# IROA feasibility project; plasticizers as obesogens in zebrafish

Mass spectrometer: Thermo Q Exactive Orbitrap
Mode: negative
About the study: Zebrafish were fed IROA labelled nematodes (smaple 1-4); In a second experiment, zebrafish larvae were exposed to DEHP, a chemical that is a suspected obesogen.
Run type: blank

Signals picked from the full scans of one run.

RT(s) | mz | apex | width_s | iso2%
348 | 88.902 | 6.6e4 | 3 | -
348 | 100.988 | 5.2e4 | 1 | -
348 | 196.941 | 1.7e4 | 3 | -
348 | 148.944 | 1.5e4 | 2 | -
349 | 100.988 | 5.4e4 | 2 | -
350 | 92.025 | 3.9e4 | 6 | -
350 | 372.902 | 1.6e4 | 1 | -
350 | 340.937 | 2.0e4 | 2 | -
350 | 180.900 | 1.3e4 | 2 | -
350 | 170.921 | 1.3e4 | 1 | -
350 | 229.963 | 1.6e4 | 2 | -
351 | 100.988 | 5.0e4 | 1 | -
351 | 136.932 | 2.0e4 | 1 | -
351 | 160.918 | 1.5e4 | 1 | -
351 | 318.829 | 1.6e4 | 2 | -
351 | 334.877 | 8.7e3 | 6 | -
352 | 100.988 | 5.6e4 | 1 | -
353 | 100.988 | 4.6e4 | 5 | -
353 | 206.972 | 1.2e4 | 3 | -
353 | 101.024 | 1.1e4 | 8 | -
354 | 73.996 | 2.0e4 | 2 | -
354 | 88.902 | 8.1e4 | 3 | -
354 | 238.878 | 1.8e4 | 3 | -
354 | 91.094 | 1.4e4 | 1 | -
354 | 117.114 | 1.1e4 | 2 | -
355 | 144.976 | 1.7e4 | 3 | -
355 | 118.966 | 1.3e4 | 1 | -
355 | 92.025 | 5.7e4 | 7 | -
355 | 199.936 | 1.3e4 | 2 | -
355 | 290.934 | 1.4e4 | 2 | -
356 | 128.959 | 1.6e4 | 3 | -
356 | 313.946 | 1.5e4 | 1 | -
356 | 352.931 | 1.5e4 | 1 | -
356 | 143.046 | 1.7e4 | 3 | -
357 | 114.990 | 2.1e4 | 1 | -
357 | 94.980 | 1.5e4 | 2 | -
357 | 378.919 | 1.7e4 | 2 | -
358 | 78.958 | 2.4e4 | 2 | -
358 | 196.941 | 1.8e4 | 6 | -
358 | 156.962 | 1.5e4 | 3 | -
358 | 168.041 | 1.3e4 | 2 | -
359 | 100.988 | 4.3e4 | 2 | -
359 | 170.921 | 1.2e4 | 2 | -
360 | 101.024 | 1.3e4 | 8 | -
360 | 238.878 | 1.7e4 | 3 | -
360 | 198.894 | 1.4e4 | 2 | -
360 | 92.025 | 7.4e4 | 4 | -
361 | 92.007 | 7.4e4 | 72 | -
361 | 176.020 | 1.4e4 | 5 | -
361 | 101.007 | 3.4e4 | 64 | -
362 | 88.901 | 6.9e4 | 1 | -
362 | 317.942 | 1.5e4 | 1 | -
362 | 318.829 | 1.1e4 | 8 | -
362 | 127.999 | 3.7e4 | 31 | -
362 | 231.956 | 2.3e4 | 13 | -
362 | 144.975 | 1.6e4 | 1 | -
362 | 104.007 | 1.2e4 | 6 | -
362 | 174.004 | 3.5e4 | 26 | -
362 | 162.004 | 1.6e4 | 1 | -
363 | 92.025 | 7.5e4 | 2 | -
363 | 121.986 | 1.4e4 | 2 | -
363 | 446.902 | 1.2e4 | 2 | -
364 | 136.932 | 1.9e4 | 3 | -
364 | 149.009 | 5.3e4 | 42 | -
364 | 134.009 | 2.0e4 | 11 | -
364 | 204.015 | 1.5e4 | 2 | -
364 | 642.858 | 1.2e4 | 2 | -
365 | 89.075 | 7.8e4 | 2 | -
365 | 100.988 | 4.5e4 | 3 | -
365 | 88.901 | 4.5e4 | 1 | -
365 | 88.899 | 7.7e4 | 1 | -
365 | 89.076 | 4.3e4 | 1 | -
365 | 155.010 | 4.0e4 | 38 | -
366 | 156.963 | 1.9e4 | 6 | -
366 | 212.032 | 1.2e4 | 3 | -
366 | 160.025 | 3.5e4 | 38 | -
366 | 211.981 | 3.6e4 | 50 | -
366 | 286.934 | 2.0e4 | 2 | -
366 | 219.949 | 1.4e4 | 3 | -
366 | 374.912 | 1.4e4 | 3 | -
367 | 131.018 | 1.7e4 | 4 | -
367 | 144.923 | 1.7e4 | 7 | -
367 | 103.999 | 2.3e4 | 11 | -
367 | 118.966 | 1.0e4 | 8 | -
367 | 130.966 | 1.1e4 | 1 | -
368 | 90.980 | 1.2e4 | 5 | -
368 | 143.009 | 1.5e4 | 2 | -
368 | 104.035 | 1.5e4 | 2 | -
368 | 146.010 | 5.8e4 | 55 | -
368 | 201.015 | 3.8e4 | 43 | -
368 | 206.972 | 1.1e4 | 8 | -
368 | 89.024 | 3.9e4 | 43 | -
368 | 230.042 | 1.3e4 | 5 | -
369 | 112.989 | 2.9e4 | 4 | -
369 | 239.042 | 1.1e4 | 5 | -
369 | 219.026 | 1.5e4 | 1 | -
369 | 126.031 | 1.3e4 | 1 | -
369 | 219.893 | 2.0e4 | 3 | -
369 | 318.829 | 1.3e4 | 2 | -
369 | 316.949 | 1.3e4 | 2 | -
